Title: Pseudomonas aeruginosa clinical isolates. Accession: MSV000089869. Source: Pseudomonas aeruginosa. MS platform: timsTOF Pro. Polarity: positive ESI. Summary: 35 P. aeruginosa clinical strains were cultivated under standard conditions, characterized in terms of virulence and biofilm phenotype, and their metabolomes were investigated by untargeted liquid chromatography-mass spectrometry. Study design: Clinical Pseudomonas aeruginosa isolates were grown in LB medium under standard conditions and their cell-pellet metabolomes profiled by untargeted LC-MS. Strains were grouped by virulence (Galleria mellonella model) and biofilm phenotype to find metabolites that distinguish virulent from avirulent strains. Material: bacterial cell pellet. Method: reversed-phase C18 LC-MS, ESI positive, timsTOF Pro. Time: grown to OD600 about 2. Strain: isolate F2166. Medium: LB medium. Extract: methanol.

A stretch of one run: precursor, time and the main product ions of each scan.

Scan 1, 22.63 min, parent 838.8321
strong (>30%): 226.9521 90.9766 156.9551
medium (5-30%): 362.9266 430.9178 158.9639 292.9281 227.9538 498.8978 837.0665

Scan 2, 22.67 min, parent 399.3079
strong (>30%): 399.3085
medium (5-30%): 81.0169 158.9659 333.1677 90.9805 101.0727 194.1146 218.1068
weak (<5%): 200.1396 251.1915

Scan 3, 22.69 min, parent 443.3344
strong (>30%): 443.3358
medium (5-30%): 59.0591 101.0730 60.0433 189.1003 60.0626 172.9297 241.0381
weak (<5%): 175.9557 169.0524

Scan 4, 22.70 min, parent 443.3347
strong (>30%): 443.3329
medium (5-30%): 265.1816 260.1320 90.9759 172.9277 283.0990 238.9546 59.0599
weak (<5%): 189.1014 215.0906

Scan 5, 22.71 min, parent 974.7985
strong (>30%): 90.9772 430.9135 158.9639
medium (5-30%): 226.9517 362.9265 156.9547 292.9305 498.9026 91.9797 179.0004

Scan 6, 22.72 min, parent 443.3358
strong (>30%): 443.3336
medium (5-30%): 153.0004 275.1656 134.0954
weak (<5%): 89.0577 230.1018 156.9545 242.9427 315.1168 424.1935

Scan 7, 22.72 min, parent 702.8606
strong (>30%): 226.9521 90.9768
medium (5-30%): 158.9650 362.9278 292.9295
weak (<5%): 700.6699 430.9164 184.1161 174.1296 294.9384

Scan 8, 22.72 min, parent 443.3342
strong (>30%): 443.3352
medium (5-30%): 90.9783 45.0333 71.0872 161.0954
weak (<5%): 101.0708 441.2986 190.1554 172.9310 308.9072

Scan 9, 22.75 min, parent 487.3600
strong (>30%): 487.3618 80.9474
medium (5-30%): 90.9771 158.9635 156.9557 164.1078 226.9526 165.1132 248.1430 84.0785

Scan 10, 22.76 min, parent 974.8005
strong (>30%): 90.9769 158.9640 430.9139 226.9504
medium (5-30%): 156.9553 362.9224 498.9021 496.8876 294.9361 187.0837

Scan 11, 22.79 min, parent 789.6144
strong (>30%): 789.6157
medium (5-30%): 610.5950 226.9513 174.1271 117.0921 156.9859
weak (<5%): 101.0698 198.9949 232.0961 249.0897

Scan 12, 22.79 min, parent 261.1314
strong (>30%): 261.1300 175.0636
medium (5-30%): 146.0605 116.0489 106.0693 167.0689 212.1077 147.0690 129.1664

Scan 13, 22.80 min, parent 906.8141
strong (>30%): 90.9766 226.9516 430.9148 362.9269
medium (5-30%): 156.9522 158.9642 498.8929 292.9275 564.8813 566.8982

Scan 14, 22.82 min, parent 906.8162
strong (>30%): 90.9772 226.9516 362.9248
medium (5-30%): 158.9659 430.9116 159.9677 498.9050 224.9421 496.8904 566.8927

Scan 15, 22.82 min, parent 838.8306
strong (>30%): 90.9775 226.9525 158.9646 362.9257
medium (5-30%): 430.9135 156.9541 294.9394 498.9028 81.0298 566.8799

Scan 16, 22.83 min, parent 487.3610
strong (>30%): 487.3591 90.9766
medium (5-30%): 80.9481 194.1138 216.9214 165.1125 229.0899 156.9525 320.2366 360.2664

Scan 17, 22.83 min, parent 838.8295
strong (>30%): 90.9769 226.9512 362.9258
medium (5-30%): 158.9638 430.9140 294.9380 156.9542 836.5529 142.9383 428.8982

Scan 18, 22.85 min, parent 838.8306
strong (>30%): 90.9767 226.9512 362.9270 158.9645
medium (5-30%): 430.9138 156.9565 294.9380 298.0282 363.9323
weak (<5%): 325.1041

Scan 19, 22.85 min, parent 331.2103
strong (>30%): 331.2105
medium (5-30%): 171.1057 194.1127 299.1548 80.9734 157.0900 206.8983 174.1273
weak (<5%): 143.1088 287.1509

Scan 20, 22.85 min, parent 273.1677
strong (>30%): 273.1675
medium (5-30%): 118.9774 159.0809 139.0749 144.0818
weak (<5%): 119.0840

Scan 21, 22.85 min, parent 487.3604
strong (>30%): 487.3602
medium (5-30%): 90.9771 226.9555 216.9201 165.1109 81.0173 158.9632 80.9460 308.2079 157.9693

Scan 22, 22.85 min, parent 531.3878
strong (>30%): 531.3856
medium (5-30%): 90.9809 322.2499 192.0421 224.1449 277.1422
weak (<5%): 147.0822 146.0944 378.3160 270.2096

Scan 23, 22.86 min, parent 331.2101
strong (>30%): 331.2100
medium (5-30%): 158.0948 300.1612 62.9829 252.1795 157.0887 171.1043 86.0951 302.1895 159.1021

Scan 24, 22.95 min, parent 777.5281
strong (>30%): 777.5270
medium (5-30%): 756.5042 226.9507
weak (<5%): 90.9760 775.7906 106.0630 176.0642 446.8966 762.0142 101.0730

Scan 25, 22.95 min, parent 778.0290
strong (>30%): 778.0288
medium (5-30%): 90.9762
weak (<5%): 273.1648 174.1272 226.9485 295.1516 87.0443 200.9522 203.0659 175.0359

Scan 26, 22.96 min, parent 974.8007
strong (>30%): 90.9766 430.9128 226.9506
medium (5-30%): 158.9646 362.9285 156.9553 498.9033 228.9604 178.9986 431.9146

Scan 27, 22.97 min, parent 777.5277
strong (>30%): 777.5292
weak (<5%): 158.9648 176.0666 370.7279 162.0915 266.9987 119.0856 430.9016 441.2930 756.5108

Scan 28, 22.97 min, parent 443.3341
strong (>30%): 443.3351
medium (5-30%): 116.0526
weak (<5%): 371.2138 251.1326 126.9760 189.0605 427.1950 90.9771 175.0353 210.1295

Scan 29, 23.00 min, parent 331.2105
strong (>30%): 331.2124
medium (5-30%): 158.0950 301.1699 157.0904 299.1538 303.6823 187.1418 194.1153 259.1519 155.0587

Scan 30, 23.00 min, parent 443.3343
strong (>30%): 443.3344
medium (5-30%): 101.0720 151.1488 307.1883 135.0972 151.0909 118.0683 202.0482 351.2672 144.0835

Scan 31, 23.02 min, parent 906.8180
strong (>30%): 90.9767 226.9513 158.9646 362.9270 430.9138
medium (5-30%): 156.9544 174.1292 498.9027 292.9278 151.9706

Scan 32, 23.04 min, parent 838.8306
strong (>30%): 90.9770 226.9507 362.9273
medium (5-30%): 158.9633 430.9140 156.9547 227.9578
weak (<5%): 294.9449 428.9021 155.0675

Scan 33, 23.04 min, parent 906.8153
strong (>30%): 90.9766 226.9507 158.9648 362.9277
medium (5-30%): 430.9146 294.9363 498.8993 431.9139 765.1915 634.8732

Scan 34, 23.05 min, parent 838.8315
strong (>30%): 90.9769 226.9517 362.9262
medium (5-30%): 158.9639 430.9125 156.9548 292.9256 498.8952 294.9361 566.8895

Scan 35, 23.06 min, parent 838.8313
strong (>30%): 90.9763 226.9510 158.9643
medium (5-30%): 362.9269 430.9118 156.9549 294.9411 224.9431 292.9273
weak (<5%): 498.9042

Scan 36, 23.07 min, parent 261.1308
strong (>30%): 261.1312
medium (5-30%): 204.1390 146.0560 205.0742 92.0568 127.0325 185.1280 202.2049 177.0904 202.0685

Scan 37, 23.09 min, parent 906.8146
strong (>30%): 90.9763 226.9516 158.9646
medium (5-30%): 362.9263 430.9128 156.9546 81.0169 363.9305 292.9267 294.9383

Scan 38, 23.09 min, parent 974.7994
strong (>30%): 90.9767 158.9648 430.9154 362.9265 156.9544 226.9527
medium (5-30%): 294.9397 496.8867 174.1276 292.9313

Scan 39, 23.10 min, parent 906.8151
strong (>30%): 90.9768 226.9523 362.9255 430.9126
medium (5-30%): 158.9637 156.9539 227.9546 498.9026 227.0245 428.9031

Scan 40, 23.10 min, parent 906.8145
strong (>30%): 90.9772 362.9247 226.9523
medium (5-30%): 430.9150 158.9645 498.9054 156.9555 118.0879 174.1280 776.5225

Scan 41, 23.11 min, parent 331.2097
strong (>30%): 331.2082
medium (5-30%): 98.9855 301.1688 158.0958 258.1246 218.0937 273.1394 194.1128 299.1511 244.1070

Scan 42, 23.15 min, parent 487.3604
strong (>30%): 487.3605
medium (5-30%): 226.9531 216.9225 194.1160 80.9471 158.9629 90.9765 165.1119 94.0263 151.1182

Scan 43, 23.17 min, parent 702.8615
strong (>30%): 226.9515 90.9767
medium (5-30%): 362.9276 158.9638 294.9381
weak (<5%): 227.9553 430.9201 174.1295 700.6681 292.9286

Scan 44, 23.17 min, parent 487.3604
strong (>30%): 487.3600
medium (5-30%): 216.9230 81.0188 194.1165 101.0730 80.9467 226.9530 165.1148 158.9636 69.0687

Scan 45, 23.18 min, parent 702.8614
strong (>30%): 226.9517 90.9765
medium (5-30%): 362.9280 158.9644
weak (<5%): 156.9567 227.9586 430.9166 292.9290 363.9265 224.9420

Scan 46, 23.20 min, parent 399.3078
strong (>30%): 399.3073
medium (5-30%): 349.2001 90.9772 101.0729 122.0956 81.0237 69.0427 252.1742 194.1149 385.2611

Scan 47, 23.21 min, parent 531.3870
strong (>30%): 531.3855
medium (5-30%): 101.0697 185.1269 416.3362 217.1939 238.1589 107.0873 224.1477 348.2691 289.1730

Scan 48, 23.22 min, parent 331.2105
strong (>30%): 331.2095
medium (5-30%): 300.1653 301.1662 109.0989 155.1074 238.1582 205.1075 271.1148 124.1109 158.0956

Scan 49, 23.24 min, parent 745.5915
strong (>30%): 745.5919
medium (5-30%): 743.7143 165.1138 90.9745
weak (<5%): 226.9528 57.0699 246.2192 416.2433 158.9636 87.0425

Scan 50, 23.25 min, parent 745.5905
strong (>30%): 745.5901
medium (5-30%): 90.9774 158.9658 743.7178
weak (<5%): 388.1896 226.9516 384.2712 689.3770 174.1283 310.9128

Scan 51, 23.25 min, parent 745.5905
strong (>30%): 745.5902
medium (5-30%): 226.9517
weak (<5%): 743.7132 270.9743 720.8267 214.0737 320.9552 173.1064 179.1294 743.4654

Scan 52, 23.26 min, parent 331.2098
strong (>30%): 331.2111
medium (5-30%): 158.0947 299.1528 144.0793 195.0240 173.0758 186.1284 286.1472 92.0554 231.0491

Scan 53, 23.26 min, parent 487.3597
strong (>30%): 487.3612
medium (5-30%): 90.9774 226.9554 165.1132 80.9467 194.1181 107.0756 121.0882 158.9644 81.0215

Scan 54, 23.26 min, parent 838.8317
strong (>30%): 226.9506 90.9766 430.9133
medium (5-30%): 158.9659 362.9276 294.9385 836.7892 535.6068 156.9525
weak (<5%): 224.9415

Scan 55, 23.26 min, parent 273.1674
strong (>30%): 273.1664
medium (5-30%): 172.0851 198.0876 139.9781 152.0633 194.1921 158.0980 215.0928
weak (<5%): 161.1314

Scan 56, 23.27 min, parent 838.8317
strong (>30%): 90.9771 226.9512 362.9270 430.9122
medium (5-30%): 158.9635 294.9373 156.9545 566.8863 227.9555 251.1227

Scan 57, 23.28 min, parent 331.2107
strong (>30%): 331.2104
medium (5-30%): 299.1511 301.1693 115.0537 238.1640 102.1281 107.0836 132.0811 316.1886 160.1238

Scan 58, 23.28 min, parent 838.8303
strong (>30%): 226.9514 90.9768 430.9170
medium (5-30%): 158.9635 362.9255 156.9563 294.9410 837.0714 836.5626
weak (<5%): 836.9084

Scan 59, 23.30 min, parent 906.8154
strong (>30%): 90.9766 226.9511 430.9130 362.9269
medium (5-30%): 158.9630 498.9059 904.1106 756.8263 105.0257 384.1664

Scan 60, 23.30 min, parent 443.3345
strong (>30%): 443.3341
medium (5-30%): 403.2975 232.1156 57.0333 172.0340 123.0570 426.4079 90.9760 133.0759 240.9148

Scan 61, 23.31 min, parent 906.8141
strong (>30%): 90.9767 226.9523 430.9072
medium (5-30%): 294.9419 158.9636 362.9259 156.9545 496.8950 197.1296 364.9243

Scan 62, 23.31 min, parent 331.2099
strong (>30%): 331.2099
medium (5-30%): 194.1139 98.9854 276.1758 301.1720 121.0135 128.9517 194.0208 246.1212 158.0964

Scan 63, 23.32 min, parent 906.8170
strong (>30%): 90.9770 226.9526 430.9138 362.9240 158.9649
medium (5-30%): 498.8983 292.9269 207.0355 156.9555 386.1853

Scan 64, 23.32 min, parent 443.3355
strong (>30%): 443.3338
medium (5-30%): 399.2474 60.0794 111.1183 374.2581 120.0815 261.0457 172.0336 256.1218 157.9540

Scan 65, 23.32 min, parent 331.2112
strong (>30%): 331.2101
medium (5-30%): 158.0948 159.1004 316.1910 171.0650 140.0638 286.1446 300.1630 139.1528 285.1415

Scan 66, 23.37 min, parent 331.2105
strong (>30%): 331.2107
medium (5-30%): 156.9546 272.1507 171.1063 265.1029 93.0686 133.0323 156.0802 172.1082 175.1235

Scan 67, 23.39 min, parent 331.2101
strong (>30%): 331.2118
medium (5-30%): 197.1534 301.1662 158.0968 177.1242 104.9920 184.1116 93.0579 286.1505 134.0973

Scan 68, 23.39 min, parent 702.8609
strong (>30%): 226.9512 90.9767
medium (5-30%): 158.9639 362.9251 294.9387
weak (<5%): 700.6650 189.1051 227.9548 133.0829 228.9586

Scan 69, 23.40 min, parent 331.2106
strong (>30%): 331.2093
medium (5-30%): 158.0959 301.1682 299.1518 194.1126 170.0966 315.1833 171.1083 258.1292 102.0633

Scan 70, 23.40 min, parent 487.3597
strong (>30%): 487.3616
medium (5-30%): 216.9233 194.1156 165.1131 80.9470 226.9518 158.9650 485.3837 276.1705 59.0631

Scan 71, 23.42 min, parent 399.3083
strong (>30%): 399.3080
medium (5-30%): 265.1011 101.0715 195.1228 170.0945 299.1527 164.1048 341.2620 154.0509 332.1871

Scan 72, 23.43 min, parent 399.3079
strong (>30%): 399.3083 81.0173
medium (5-30%): 165.1161 194.1149 101.0756 146.1033 180.1088 59.0589 111.0050 134.0954

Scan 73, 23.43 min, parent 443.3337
strong (>30%): 443.3331
medium (5-30%): 69.0700
weak (<5%): 172.1118 121.0987 158.9680 315.1557 218.0539 277.1026 319.2256 342.2005

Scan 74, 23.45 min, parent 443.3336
strong (>30%): 443.3344
medium (5-30%): 156.1396 226.9490 243.1600 160.0767 189.0550 170.9708 175.1110 307.1274 323.2592

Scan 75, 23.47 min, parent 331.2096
strong (>30%): 331.2082
medium (5-30%): 55.0557 158.0955 98.9833 115.0535 283.1104 301.1726 315.1952 316.2077 272.1220

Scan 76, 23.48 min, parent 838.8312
strong (>30%): 90.9767 226.9509 362.9262 158.9639
medium (5-30%): 430.9128 159.9654 363.9330 294.9370 430.9338
weak (<5%): 134.0953

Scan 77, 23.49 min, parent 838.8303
strong (>30%): 90.9768 226.9506
medium (5-30%): 294.9378 362.9279 430.9129 158.9640 227.9541 156.9548 498.8987 91.9821

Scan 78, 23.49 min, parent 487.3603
strong (>30%): 487.3620
medium (5-30%): 226.9497 165.1118 80.9471 90.9766 216.9225 194.1156 81.0170 147.9985 149.0202

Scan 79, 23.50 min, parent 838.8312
strong (>30%): 90.9766 226.9520
medium (5-30%): 362.9270 430.9156 158.9642 294.9387 156.9520
weak (<5%): 119.0842 298.0207 204.1012

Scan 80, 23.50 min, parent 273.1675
strong (>30%): 273.1688
medium (5-30%): 200.1064 230.1373 130.0657 228.1116 205.0467 237.1825 118.9729 256.1712

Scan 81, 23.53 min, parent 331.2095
strong (>30%): 331.2107
medium (5-30%): 158.0977 286.1446 231.0296 157.0849 199.1254 98.9849 99.0425 315.1855 238.1568

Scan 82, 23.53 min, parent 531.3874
strong (>30%): 531.3865
medium (5-30%): 529.4617 158.9639 529.5489 226.9563 89.0589 222.1269 150.9778 124.0912 185.0715

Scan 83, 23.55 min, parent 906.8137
strong (>30%): 90.9771 226.9521
medium (5-30%): 430.9132 158.9655 362.9272 498.9014 294.9392 156.9539 428.8943 178.9993

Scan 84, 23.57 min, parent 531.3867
strong (>30%): 531.3854
medium (5-30%): 90.9763 529.4590 503.4372 116.0694 158.9647 226.9509 158.0940 474.1837 121.1039

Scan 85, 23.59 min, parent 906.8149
strong (>30%): 90.9766 226.9524
medium (5-30%): 362.9276 430.9138 158.9654 158.1026 498.8996 294.9402 360.9177 410.8604

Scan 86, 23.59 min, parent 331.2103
strong (>30%): 331.2090
medium (5-30%): 134.0952 299.1523 98.9836 91.0552 158.1013 194.1149 100.9876 115.0531 171.1043

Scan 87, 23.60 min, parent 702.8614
strong (>30%): 226.9518 90.9759
medium (5-30%): 362.9274 158.9646 294.9415 227.9538 700.6696 216.9234
weak (<5%): 430.9163 632.3765

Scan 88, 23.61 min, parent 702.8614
strong (>30%): 226.9516 90.9765
medium (5-30%): 158.9636 362.9247 700.6712
weak (<5%): 294.9430 255.1997 292.9302 57.0700 156.9540

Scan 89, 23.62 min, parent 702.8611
strong (>30%): 226.9516 90.9769
medium (5-30%): 294.9390 158.9633 362.9254
weak (<5%): 338.2812 292.9275 700.5809 227.9525 700.6793

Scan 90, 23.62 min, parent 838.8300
strong (>30%): 90.9769 226.9521 362.9258
medium (5-30%): 158.9648 430.9145 91.9803 836.7780 837.0640 294.9381 156.9553

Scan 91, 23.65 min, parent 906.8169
strong (>30%): 90.9767 226.9519 362.9262
medium (5-30%): 430.9138 156.9540 158.9640 294.9389 237.0404 498.9042 174.1281

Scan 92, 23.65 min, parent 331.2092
strong (>30%): 331.2117
medium (5-30%): 258.1067 285.1408 171.0974 156.0788 257.1376 231.2108 301.1675 260.1376 158.0973

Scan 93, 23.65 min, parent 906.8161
strong (>30%): 90.9766 226.9516 158.9644 362.9257
medium (5-30%): 430.9132 292.9359 498.8945 758.5343 294.9305 181.1188

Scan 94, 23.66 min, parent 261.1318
strong (>30%): 261.1306
medium (5-30%): 175.0665 188.0715 175.0424 103.0153
weak (<5%): 147.1164

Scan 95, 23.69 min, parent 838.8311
strong (>30%): 226.9506 90.9766 362.9262
medium (5-30%): 836.5696 294.9398 158.9651 174.1272 430.9167 837.0693 836.0692

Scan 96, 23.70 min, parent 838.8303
strong (>30%): 90.9767 226.9507
medium (5-30%): 158.9635 430.9147 362.9263 836.5674 837.0704 294.9435 836.0751 836.7968

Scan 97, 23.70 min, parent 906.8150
strong (>30%): 90.9766 362.9271 430.9128 226.9506
medium (5-30%): 158.9638 292.9262 106.9511 132.0773 294.9353 433.2928

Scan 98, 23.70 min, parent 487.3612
strong (>30%): 487.3580
medium (5-30%): 194.1131 165.1107 95.0336 353.1743 135.1150 158.9633 57.0677
weak (<5%): 164.1027 107.0852

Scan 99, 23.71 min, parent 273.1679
strong (>30%): 273.1665
medium (5-30%): 62.9808 172.0715 159.0688
weak (<5%): 90.9775 136.9829 133.9592 135.1171 255.1048 208.0955

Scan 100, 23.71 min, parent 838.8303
strong (>30%): 90.9766 226.9523 362.9265
medium (5-30%): 158.9646 430.9128 837.0707 294.9415 836.5837
weak (<5%): 498.9008 99.0861

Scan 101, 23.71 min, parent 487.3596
strong (>30%): 487.3585
medium (5-30%): 90.9767 194.1139 81.0166 158.9652 165.1124 101.0722 226.9547 93.0713 102.0741

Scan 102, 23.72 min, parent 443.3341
strong (>30%): 443.3351
medium (5-30%): 101.0742 200.9543 358.2452 71.0825 241.0048 132.9887 201.0653 353.1266
weak (<5%): 148.1148

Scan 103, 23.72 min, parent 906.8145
strong (>30%): 226.9525 90.9772 362.9271
medium (5-30%): 430.9166 158.9650 498.9016 176.9759 342.1814 179.0039 469.9202

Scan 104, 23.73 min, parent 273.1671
strong (>30%): 273.1678
medium (5-30%): 124.0816 216.1307 172.0736 226.9984
weak (<5%): 148.0250 227.0237

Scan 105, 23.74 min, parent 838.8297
strong (>30%): 90.9767 226.9524
medium (5-30%): 362.9263 158.9641 430.9124 836.5686 294.9363 174.1250
weak (<5%): 57.0326 91.9820

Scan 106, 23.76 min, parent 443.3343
strong (>30%): 443.3344
medium (5-30%): 158.9616 101.0696 79.0528 123.0795 240.9164 369.1937 102.0757 309.0668 308.1529

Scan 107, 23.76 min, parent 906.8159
strong (>30%): 90.9765 226.9523
medium (5-30%): 158.9650 362.9255 498.9040 430.9094 294.9403 200.0953 227.9543 226.1212

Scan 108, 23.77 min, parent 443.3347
strong (>30%): 443.3336
medium (5-30%): 170.9729 59.0487 60.0431 233.2269
weak (<5%): 97.1029 80.9509 191.0740 324.1613 421.7799

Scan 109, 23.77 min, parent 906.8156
strong (>30%): 90.9765 226.9506
medium (5-30%): 362.9276 430.9189 158.9643 706.1089 360.9162 175.1295 156.9541 294.9419

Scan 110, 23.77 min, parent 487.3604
strong (>30%): 487.3613
medium (5-30%): 165.1117 90.9779 81.0176 216.9207 158.9660 194.1138 226.9525 210.1080 177.0567

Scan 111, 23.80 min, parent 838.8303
strong (>30%): 226.9519 90.9768 362.9268
medium (5-30%): 430.9111 158.9654 836.5778 294.9379 91.9790 836.0687 837.0711

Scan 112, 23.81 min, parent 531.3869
strong (>30%): 531.3870
medium (5-30%): 226.9491 90.9758 158.9621 316.2029 123.1162 262.1224 326.1397 332.2391 214.1606

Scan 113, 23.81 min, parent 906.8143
strong (>30%): 90.9763 158.9651 362.9248 226.9519 430.9143
medium (5-30%): 498.9027 294.9384 165.0133 156.9528 406.2345

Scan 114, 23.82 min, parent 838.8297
strong (>30%): 226.9510 90.9772 430.9136
medium (5-30%): 362.9263 158.9643 294.9348 363.9303 156.9556 71.9811 102.1313

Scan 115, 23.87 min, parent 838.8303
strong (>30%): 90.9764 226.9518 362.9243 158.9647
medium (5-30%): 430.9122 294.9390 836.5768 292.9288 838.8197 136.1148

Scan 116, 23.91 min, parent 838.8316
strong (>30%): 226.9509 90.9768 362.9268 158.9638 430.9147
medium (5-30%): 294.9390 227.9546 373.1913 498.9024 175.1332

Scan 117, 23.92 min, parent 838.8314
strong (>30%): 90.9768 226.9506 430.9117 362.9279
medium (5-30%): 158.9644 294.9403 498.9041 836.5602 175.1378 210.1071

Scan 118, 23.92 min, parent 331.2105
strong (>30%): 331.2092
medium (5-30%): 184.1154 258.1272 121.0999 157.0905 300.1591 176.1346 104.0122 171.1059 98.9838
